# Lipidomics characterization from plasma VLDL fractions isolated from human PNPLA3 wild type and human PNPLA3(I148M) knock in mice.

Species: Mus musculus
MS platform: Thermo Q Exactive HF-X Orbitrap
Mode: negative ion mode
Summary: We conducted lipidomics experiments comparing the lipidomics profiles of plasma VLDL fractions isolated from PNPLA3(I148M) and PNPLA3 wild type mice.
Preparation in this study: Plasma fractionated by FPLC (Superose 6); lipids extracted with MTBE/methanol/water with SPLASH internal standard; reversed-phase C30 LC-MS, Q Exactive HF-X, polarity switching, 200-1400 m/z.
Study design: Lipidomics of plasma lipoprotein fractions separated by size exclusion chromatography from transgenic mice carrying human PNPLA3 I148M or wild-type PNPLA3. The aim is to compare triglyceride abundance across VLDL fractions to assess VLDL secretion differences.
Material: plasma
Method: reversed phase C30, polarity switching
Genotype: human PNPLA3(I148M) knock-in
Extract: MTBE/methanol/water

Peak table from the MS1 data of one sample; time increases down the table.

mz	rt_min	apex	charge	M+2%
346.885	0.12	4.6e4	-	-
618.868	0.16	4.7e4	-	-
281.084	0.16	4.5e4	-	-
275.880	0.21	5.7e4	-	-
396.892	0.24	4.6e4	-	-
248.827	0.28	4.9e4	-	-
394.891	0.30	6.7e4	-	-
326.904	0.30	4.7e4	-	-
248.851	0.31	5.5e4	-	-
229.998	0.33	4.4e4	-	-
217.865	0.37	1.8e5	-	-
209.927	0.37	1.6e5	-	-
299.919	0.37	8.2e4	-	-
202.918	0.37	4.6e4	-	-
260.916	0.37	4.5e4	-	-
586.904	0.39	1.1e5	-	-
261.121	0.39	6.6e4	-	-
347.876	0.40	9.0e4	-	-
349.874	0.40	5.7e4	-	-
229.037	0.42	5.1e4	-	-
446.906	0.48	4.8e4	-	-
247.106	0.49	5.3e4	-	-
281.084	0.49	5.1e4	-	-
205.839	0.51	1.7e5	-	-
390.872	0.51	1.4e5	-	-
212.895	0.51	5.9e4	-	-
235.919	0.57	5.2e4	-	-
249.120	0.57	5.0e4	-	-
844.949	0.57	4.8e4	-	-
235.933	0.58	5.1e4	-	-
248.830	0.60	6.3e4	-	-
248.949	0.64	2.0e5	-	-
378.933	0.64	1.1e5	-	-
226.966	0.64	1.0e5	-	-
261.121	0.64	9.6e4	-	-
392.820	0.64	9.5e4	-	-
200.919	0.64	9.3e4	-	-
225.017	0.64	8.8e4	-	-
390.822	0.64	7.5e4	-	-
202.918	0.64	7.0e4	-	-
273.034	0.64	5.2e4	-	-
248.954	0.67	1.8e5	-	-
568.893	0.69	5.3e4	-	-
249.002	0.70	1.5e5	-	-
329.108	0.70	1.0e5	-	-
229.038	0.75	5.7e4	-	-
225.897	0.78	9.4e4	-	-
352.854	0.78	7.0e4	-	-
248.730	0.78	6.9e4	-	-
357.905	0.78	6.4e4	-	-
214.879	0.78	6.3e4	-	-
224.895	0.78	4.9e4	-	-
369.879	0.79	1.1e5	-	-
253.083	0.79	4.5e4	-	-
618.867	0.82	6.1e4	-	-
331.973	0.82	5.8e4	-	-
304.915	0.82	5.0e4	-	-
248.827	0.85	4.6e4	-	-
550.880	0.88	5.3e4	-	-
337.907	0.90	1.7e5	-	-
424.889	0.90	1.3e5	-	-
227.907	0.90	1.2e5	-	-
371.876	0.90	7.2e4	-	-
212.979	0.90	5.0e4	-	-
224.803	0.91	7.0e4	-	-
239.903	0.91	5.8e4	-	-
456.898	0.91	4.8e4	-	-
249.041	0.93	1.6e5	-	-
221.801	0.93	7.5e4	-	-
225.796	0.93	4.8e4	-	-
209.927	0.94	1.1e5	-	-
409.109	0.97	6.0e4	-	-
225.014	0.99	1.4e5	-	-
249.118	0.99	7.1e4	-	-
250.161	0.99	6.2e4	-	-
247.794	0.99	5.6e4	-	-
268.801	1.00	1.9e5	-	-
210.834	1.00	1.7e5	-	-
223.839	1.00	1.4e5	-	-
240.929	1.00	1.3e5	-	-
228.903	1.00	1.0e5	-	-
458.895	1.00	8.8e4	-	-
260.916	1.00	8.1e4	-	-
248.730	1.00	8.0e4	-	-
482.793	1.00	5.9e4	-	-
306.920	1.01	2.0e5	-	-
213.873	1.01	1.9e5	-	-
316.961	1.01	1.8e5	-	-
349.945	1.01	1.8e5	-	-
269.844	1.01	1.6e5	-	-
283.856	1.01	1.4e5	-	-
218.965	1.01	1.3e5	-	-
226.994	1.01	1.0e5	-	-
384.936	1.01	1.0e5	-	-
285.854	1.01	9.7e4	-	-
554.874	1.01	7.2e4	-	-
259.936	1.03	1.5e5	-	-
458.913	1.03	1.3e5	-	-
303.914	1.03	5.7e4	-	-
474.927	1.03	5.1e4	-	-
